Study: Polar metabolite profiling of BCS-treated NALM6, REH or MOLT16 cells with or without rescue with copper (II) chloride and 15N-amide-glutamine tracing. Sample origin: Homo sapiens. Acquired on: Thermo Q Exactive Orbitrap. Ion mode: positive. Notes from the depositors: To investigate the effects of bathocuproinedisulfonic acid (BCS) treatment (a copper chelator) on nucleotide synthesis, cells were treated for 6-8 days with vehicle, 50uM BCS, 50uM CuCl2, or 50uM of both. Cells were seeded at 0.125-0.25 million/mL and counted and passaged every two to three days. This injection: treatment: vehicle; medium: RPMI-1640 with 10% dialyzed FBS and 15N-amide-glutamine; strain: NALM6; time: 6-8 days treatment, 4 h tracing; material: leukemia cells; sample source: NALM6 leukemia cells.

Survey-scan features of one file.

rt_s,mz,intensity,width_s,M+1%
773,133.097,1.6e6,18,6
776,334.076,1.0e6,14,12
793,526.990,2.1e6,18,12
793,363.054,1.7e6,15,13
793,523.998,1.1e6,18,14
793,408.112,1.1e6,15,18
794,385.036,1.1e6,17,15
810,366.065,7.7e5,17,12
831,155.127,1.0e6,6,-
834,171.138,7.1e5,528,-
836,366.039,1.4e6,20,12
836,184.074,1.2e6,35,-
836,246.180,9.6e5,18,11
837,367.133,3.7e6,14,15
837,149.023,1.3e6,210,-
837,194.045,9.9e5,14,10
839,322.075,2.8e7,14,13
839,344.057,2.7e7,14,12
839,665.126,9.0e6,10,27
839,360.031,4.0e6,14,12
839,304.065,3.1e6,14,13
839,276.070,1.2e6,14,11
839,212.055,7.6e5,14,11
839,286.055,7.5e5,14,13
843,147.113,1.7e6,21,7
843,130.086,1.5e6,21,6
845,155.127,5.4e6,20,-
845,137.104,2.9e6,20,-
859,175.119,7.2e6,6,-
871,171.149,2.6e6,90,-
875,197.101,1.2e6,21,7
877,175.119,7.0e7,27,7
878,176.117,1.0e6,27,8
878,158.093,8.6e5,27,7
880,185.127,2.1e7,27,-
880,130.098,7.4e5,27,-
884,184.124,8.6e5,27,-
886,391.283,2.3e6,528,-
926,128.954,9.0e5,104,-
980,128.954,1.0e6,36,-
999,88.076,9.6e5,479,-
1045,163.072,1.3e6,31,6
1079,165.087,9.5e5,37,5
1121,168.946,1.4e6,8,-
1126,149.023,1.3e6,86,-
1127,74.096,1.1e6,74,-
1130,130.958,1.8e6,6,-
1136,158.165,4.7e6,66,10
1136,130.958,2.9e6,6,-
1140,129.957,5.8e6,35,-
1140,128.947,1.5e6,20,-
1140,234.929,9.8e5,26,-
1142,128.957,3.3e6,36,-
1142,696.815,1.8e6,23,-
1142,769.805,1.6e6,22,25
1142,274.935,1.3e6,30,-
1142,959.751,9.6e5,17,-
1142,603.819,9.1e5,19,-
1142,954.678,8.0e5,23,-
1142,425.867,7.8e5,28,-
1143,592.828,7.8e6,25,9
1143,548.866,6.1e6,28,8
1143,800.807,4.2e6,23,17
1143,128.948,3.7e6,22,-
1143,782.769,3.1e6,22,-
1143,760.787,2.6e6,25,12
1143,764.731,2.0e6,25,13
1143,778.824,1.8e6,25,13
1143,864.778,1.4e6,20,-
1143,853.787,1.4e6,22,-
1143,601.847,1.3e6,25,-
1143,541.820,1.2e6,22,-
1143,634.816,1.2e6,19,-
1143,645.808,8.5e5,12,-
1143,561.826,8.2e5,25,-
1143,656.799,7.4e5,20,-
1143,509.850,7.2e5,23,44
1143,813.772,7.0e5,10,-
1145,212.936,3.2e6,32,-
1145,720.771,3.1e6,23,-
1145,420.866,2.8e6,26,-
1145,358.891,2.4e6,26,-
1145,804.754,2.3e6,25,11
1145,742.754,1.7e6,26,-
1145,844.768,1.6e6,22,-
1145,749.795,1.3e6,16,-
1145,875.770,1.2e6,16,18
1145,687.795,1.1e6,9,-
1145,833.782,1.0e6,25,25
1145,435.854,9.6e5,17,-
1145,625.784,8.8e5,25,-
1145,886.760,8.3e5,14,-
1145,413.859,7.6e5,13,-
1145,848.713,7.2e5,17,-
1146,234.917,1.5e8,32,3
1146,274.909,1.4e8,29,3
1146,340.880,8.3e7,29,4
1146,380.873,5.2e7,28,4
1146,168.946,5.2e7,33,1
1146,402.881,1.6e7,28,6
